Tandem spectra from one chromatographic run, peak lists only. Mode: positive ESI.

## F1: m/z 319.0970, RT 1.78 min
151.0398 (100)
139.0398 (65)
163.0394 (43)
181.0533 (16)
153.0186 (15)
186.9846 (13)
153.0539 (13)
231.0641 (11)
301.0678 (10)
233.0826 (9)

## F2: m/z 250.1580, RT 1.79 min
84.0813 (100)
85.0845 (5)

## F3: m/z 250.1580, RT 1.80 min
84.0813 (100)
85.0845 (5)

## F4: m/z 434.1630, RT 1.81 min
319.0809 (100)
320.0861 (23)
151.0401 (13)
116.0708 (10)
139.0390 (8)
301.0713 (4)
303.0856 (3)
169.0527 (3)
181.0520 (3)
153.0188 (3)

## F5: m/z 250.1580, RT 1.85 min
84.0811 (100)
85.0846 (6)
169.9069 (3)

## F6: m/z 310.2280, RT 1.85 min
278.1860 (100)
279.1899 (16)
250.1902 (14)
192.9591 (10)
232.1807 (10)
270.9700 (10)
153.0164 (8)
230.9196 (6)
260.1729 (6)
226.9848 (5)

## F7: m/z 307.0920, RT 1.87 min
139.0399 (100)
278.1868 (14)
230.9138 (11)
140.0419 (10)
163.0376 (9)
181.0495 (9)
151.0418 (8)
169.0511 (6)
223.0630 (6)
249.8753 (5)

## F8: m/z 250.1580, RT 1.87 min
84.0813 (100)
169.9056 (7)
85.0847 (5)
193.0881 (3)
211.0815 (2)
168.9141 (2)

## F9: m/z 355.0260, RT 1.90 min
139.0397 (100)
317.9790 (41)
314.9944 (20)
313.0894 (20)
153.0194 (15)
163.0397 (13)
179.9513 (13)
336.9970 (12)
296.9208 (12)
298.0285 (12)

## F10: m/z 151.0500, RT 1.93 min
113.9643 (100)
123.0442 (67)
72.9373 (49)
133.0289 (40)
111.9701 (9)
95.0490 (7)
124.0492 (6)
107.0487 (6)
135.0450 (6)
125.0271 (4)

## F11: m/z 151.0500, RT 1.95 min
113.9642 (100)
72.9374 (47)
123.0431 (14)
111.9700 (11)
133.0299 (7)
70.9590 (6)
71.9519 (3)
125.0207 (3)
70.9433 (3)
135.0484 (3)

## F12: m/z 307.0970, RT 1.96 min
139.0397 (100)
181.0490 (9)
163.0397 (9)
140.0431 (9)
151.0397 (6)
195.0652 (3)
223.0610 (3)
169.0490 (3)
247.0632 (2)

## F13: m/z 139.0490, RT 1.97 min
102.0140 (100)
98.9601 (71)
98.9843 (27)
100.9556 (25)
121.0286 (24)
76.9934 (20)
80.9745 (17)
111.0428 (17)
93.0334 (15)
65.0392 (13)

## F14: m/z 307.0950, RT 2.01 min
139.0396 (100)
181.0507 (13)
163.0406 (11)
221.9849 (10)
140.0429 (9)
151.0387 (7)
169.0513 (5)
265.9749 (5)
230.9163 (4)
223.0616 (3)

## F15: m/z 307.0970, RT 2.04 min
139.0392 (100)
163.0395 (15)
221.9848 (11)
181.0517 (10)
140.0440 (8)
147.0448 (8)
151.0376 (5)
180.9567 (4)
265.9662 (3)
222.0085 (3)

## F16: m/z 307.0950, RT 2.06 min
139.0397 (100)
147.0459 (28)
163.0392 (13)
181.0484 (10)
151.0403 (9)
97.0297 (6)
140.0434 (5)
289.0607 (4)
180.9611 (4)
195.0650 (4)

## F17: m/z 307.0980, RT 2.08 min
139.0389 (100)
147.0441 (22)
181.0541 (14)
163.0398 (10)
175.0864 (7)
140.0397 (7)
157.0746 (7)
230.9162 (6)
223.0573 (6)
221.9828 (6)

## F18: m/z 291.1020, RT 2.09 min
139.0399 (100)
123.0449 (44)
165.0554 (21)
147.0449 (16)
207.0658 (15)
140.0430 (8)
139.0741 (4)
124.0482 (4)
151.0394 (3)
273.0759 (3)

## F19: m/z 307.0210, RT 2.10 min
139.0403 (100)
112.0763 (54)
166.0843 (29)
214.0757 (28)
157.0759 (16)
175.0882 (16)
261.0809 (12)
182.0487 (11)
158.0593 (9)
289.0717 (9)

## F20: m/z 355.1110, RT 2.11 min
112.0775 (100)
163.0400 (79)
315.9697 (37)
193.0486 (26)
211.9958 (18)
192.1082 (16)
277.0664 (16)
315.0061 (15)
309.0902 (14)
314.9899 (14)

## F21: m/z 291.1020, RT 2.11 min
139.0398 (100)
123.0448 (43)
165.0551 (22)
147.0450 (17)
207.0656 (14)
150.1106 (10)
140.0430 (8)
124.0485 (4)
151.0394 (3)
249.0755 (3)

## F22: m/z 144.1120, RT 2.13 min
112.0762 (100)
84.0814 (29)
84.0445 (23)
71.0496 (19)
113.0793 (9)
119.0496 (4)
102.0138 (4)
99.0449 (3)
103.9564 (2)

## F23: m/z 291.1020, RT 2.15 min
139.0394 (100)
123.0443 (46)
208.9524 (32)
165.0547 (29)
147.0444 (17)
207.0667 (17)
140.0451 (12)
250.1264 (12)
222.9944 (9)
209.9610 (8)

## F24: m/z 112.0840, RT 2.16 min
84.0443 (100)
72.9360 (37)
63.0221 (22)
70.9598 (19)
96.0823 (11)
85.0522 (8)
97.0550 (6)
89.0397 (6)
83.0569 (5)
84.0676 (4)

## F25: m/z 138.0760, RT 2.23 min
110.0714 (100)
122.0243 (79)
94.0297 (39)
98.9614 (38)
123.0431 (27)
83.0599 (26)
69.0442 (15)
100.9572 (13)
109.0387 (13)
111.0739 (12)

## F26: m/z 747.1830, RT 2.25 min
305.0666 (100)
289.0708 (94)
287.0561 (75)
139.0400 (44)
443.0976 (35)
425.0873 (34)
151.0401 (33)
275.0559 (33)
409.0930 (24)
317.0657 (23)

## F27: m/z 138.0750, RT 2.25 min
110.0714 (100)
98.9614 (89)
98.9858 (39)
122.0382 (26)
69.0453 (19)
83.0615 (18)
109.0372 (17)
123.0408 (15)
100.9587 (14)
96.9623 (13)

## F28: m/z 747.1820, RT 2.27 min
287.0552 (100)
305.0655 (99)
443.0968 (56)
425.0880 (53)
317.0656 (42)
275.0554 (40)
127.0398 (34)
123.0450 (31)
139.0392 (27)
409.0904 (27)

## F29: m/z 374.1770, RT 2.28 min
222.1125 (100)
204.1054 (22)
356.1493 (19)
223.1137 (13)
234.1116 (9)
357.1481 (8)
213.0200 (6)
339.1275 (5)
205.1080 (4)
123.0440 (4)

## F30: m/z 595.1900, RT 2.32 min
457.1126 (100)
427.1012 (35)
577.1547 (34)
559.1435 (33)
458.1168 (32)
541.1344 (31)
409.0923 (30)
475.1231 (30)
439.1008 (30)
511.1227 (29)

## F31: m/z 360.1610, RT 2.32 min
208.0970 (100)
215.0510 (34)
343.0797 (33)
147.0432 (27)
197.0424 (17)
169.0265 (16)
209.1012 (13)
344.0819 (12)
177.0166 (11)
343.1179 (10)

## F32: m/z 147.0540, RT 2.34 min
119.0498 (100)
91.0549 (40)
120.0531 (10)
92.0579 (4)

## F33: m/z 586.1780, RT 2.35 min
301.0703 (100)
471.0922 (83)
319.0813 (50)
116.0710 (21)
302.0748 (19)
163.0396 (18)
472.0969 (18)
151.0395 (16)
320.0858 (10)
147.0444 (7)

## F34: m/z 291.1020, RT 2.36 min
139.0398 (100)
123.0448 (46)
165.0553 (21)
147.0449 (17)
207.0653 (15)
140.0430 (8)
139.0741 (5)
124.0480 (4)
169.0496 (3)
151.0396 (3)

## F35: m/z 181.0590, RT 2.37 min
97.9692 (100)
141.9590 (43)
139.0396 (25)
153.0548 (16)
100.9322 (12)
163.0405 (10)
98.9605 (10)
95.9729 (10)
113.9658 (9)
100.9571 (8)

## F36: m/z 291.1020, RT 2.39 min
139.0398 (100)
123.0449 (45)
165.0555 (21)
147.0448 (17)
207.0657 (15)
140.0430 (9)
139.0742 (5)
124.0481 (4)
151.0397 (3)
273.0757 (3)

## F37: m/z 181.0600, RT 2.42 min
97.9691 (100)
141.9586 (32)
163.0383 (30)
139.0398 (10)
98.9604 (10)
95.9730 (6)
100.9322 (6)
121.0287 (6)
113.9644 (5)
153.0519 (4)

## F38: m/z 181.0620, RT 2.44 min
97.9694 (100)
141.9591 (34)
98.9637 (16)
165.0184 (10)
100.9335 (10)
113.9653 (9)
163.0371 (8)
98.9735 (6)
100.9566 (5)
142.9634 (5)

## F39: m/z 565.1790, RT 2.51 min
427.1026 (100)
511.1245 (82)
529.1343 (74)
409.0918 (72)
547.1450 (58)
499.1241 (46)
481.1129 (45)
379.0814 (34)
445.1108 (33)
457.1122 (32)

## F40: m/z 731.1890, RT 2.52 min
289.0711 (100)
409.0926 (53)
427.1031 (31)
301.0708 (31)
139.0393 (30)
247.0608 (26)
275.0557 (24)
123.0449 (23)
271.0603 (22)
287.0564 (22)

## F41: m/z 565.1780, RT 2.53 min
427.1026 (100)
511.1231 (68)
409.0917 (67)
529.1338 (49)
481.1136 (33)
499.1231 (31)
547.1449 (30)
428.1063 (23)
379.0815 (23)
512.1270 (21)

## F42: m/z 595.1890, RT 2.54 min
449.1083 (100)
431.0976 (52)
329.0660 (41)
383.0763 (27)
450.1122 (23)
353.0651 (21)
413.0866 (19)
432.1014 (12)
395.0754 (12)
299.0560 (10)

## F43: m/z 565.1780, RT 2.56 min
427.1030 (100)
511.1242 (82)
409.0916 (71)
529.1346 (56)
547.1454 (38)
499.1224 (34)
481.1124 (33)
379.0817 (32)
428.1053 (27)
512.1282 (25)

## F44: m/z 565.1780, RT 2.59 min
529.1340 (100)
511.1231 (90)
427.1023 (75)
547.1441 (70)
469.1122 (67)
445.1103 (62)
397.0927 (61)
409.0923 (61)
499.1248 (60)
481.1129 (57)

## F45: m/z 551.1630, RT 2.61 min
497.1083 (100)
515.1193 (95)
485.1090 (61)
533.1299 (48)
425.0878 (41)
467.0976 (33)
413.0876 (31)
443.0973 (30)
498.1126 (29)
516.1222 (29)

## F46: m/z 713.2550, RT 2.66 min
257.0810 (100)
419.1341 (42)
258.0838 (22)
420.1387 (8)
115.0391 (4)
581.1892 (3)
133.0507 (3)
582.1894 (2)
420.1129 (2)
421.1403 (2)

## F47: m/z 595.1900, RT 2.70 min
303.0499 (100)
433.1134 (38)
449.1075 (32)
287.0562 (29)
304.0536 (18)
313.0712 (13)
434.1156 (10)
450.1102 (9)
415.1026 (9)
129.0554 (8)

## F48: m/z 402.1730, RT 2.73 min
250.1072 (100)
262.1076 (29)
384.1451 (24)
205.0499 (20)
251.1117 (17)
311.0919 (10)
385.1487 (9)
339.0869 (9)
274.1072 (9)
177.0546 (7)

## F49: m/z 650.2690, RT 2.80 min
356.1487 (100)
518.2026 (87)
257.0771 (45)
258.0823 (29)
473.0611 (29)
519.2034 (25)
153.0181 (19)
352.9908 (19)
474.0536 (19)
318.0060 (17)

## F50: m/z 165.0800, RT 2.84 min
124.9571 (100)
141.0717 (42)
125.9577 (21)
140.0629 (21)
139.0574 (16)
84.9624 (16)
147.0440 (15)
142.9677 (14)
152.0098 (14)
126.9492 (11)

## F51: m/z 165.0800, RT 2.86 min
124.9573 (100)
84.9611 (26)
126.9559 (22)
141.0710 (16)
139.0560 (14)
142.9670 (13)
121.1004 (12)
123.0435 (11)
120.0836 (11)
125.9568 (10)

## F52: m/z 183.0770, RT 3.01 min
97.9694 (100)
165.0542 (36)
141.9591 (34)
137.0615 (16)
145.0303 (10)
100.9555 (10)
100.9311 (10)
113.9601 (9)
165.0151 (7)
98.9725 (6)

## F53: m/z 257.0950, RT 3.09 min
137.0240 (100)
147.0450 (71)
136.9321 (46)
239.0716 (21)
242.0561 (16)
148.0510 (9)
211.0818 (9)
177.9581 (8)
240.0704 (8)
176.9641 (8)

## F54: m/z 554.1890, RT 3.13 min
250.1081 (100)
251.1126 (14)
262.1084 (13)
205.0508 (8)
384.1449 (8)
385.1481 (2)
153.0191 (2)
177.0531 (2)
263.1085 (2)

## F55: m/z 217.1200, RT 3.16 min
155.0710 (100)
173.0812 (67)
111.0447 (50)
156.0737 (10)
101.0601 (9)
83.0496 (9)
199.0971 (8)
174.0841 (6)
89.0604 (5)
127.0755 (4)

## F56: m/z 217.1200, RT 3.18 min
155.0708 (100)
173.0812 (70)
111.0448 (54)
177.0909 (52)
83.0496 (11)
156.0742 (9)
101.0602 (9)
174.0846 (8)
136.9304 (8)
189.0915 (6)

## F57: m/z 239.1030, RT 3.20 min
163.0712 (100)
147.0444 (76)
112.1128 (64)
157.1371 (56)
199.0034 (48)
112.9572 (41)
81.0681 (39)
131.0482 (36)
164.0782 (34)
180.0726 (32)

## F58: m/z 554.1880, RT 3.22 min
262.1079 (100)
384.1429 (29)
250.1090 (28)
263.1105 (17)
339.0866 (15)
311.0940 (7)
385.1457 (7)
217.0495 (6)
123.0458 (5)
205.0522 (4)

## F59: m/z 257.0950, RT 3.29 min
219.0995 (100)
137.0234 (98)
147.0446 (47)
136.9323 (40)
107.0502 (21)
239.0734 (18)
179.0592 (13)
178.0577 (11)
242.0576 (10)
211.0774 (10)

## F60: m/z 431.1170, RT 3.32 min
271.0974 (100)
369.0611 (86)
413.0874 (61)
329.0654 (38)
271.0610 (34)
273.0773 (32)
299.0544 (24)
370.0644 (18)
414.0896 (17)
367.0808 (14)

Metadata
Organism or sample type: Camellia sinensis
Material: green tea
Title: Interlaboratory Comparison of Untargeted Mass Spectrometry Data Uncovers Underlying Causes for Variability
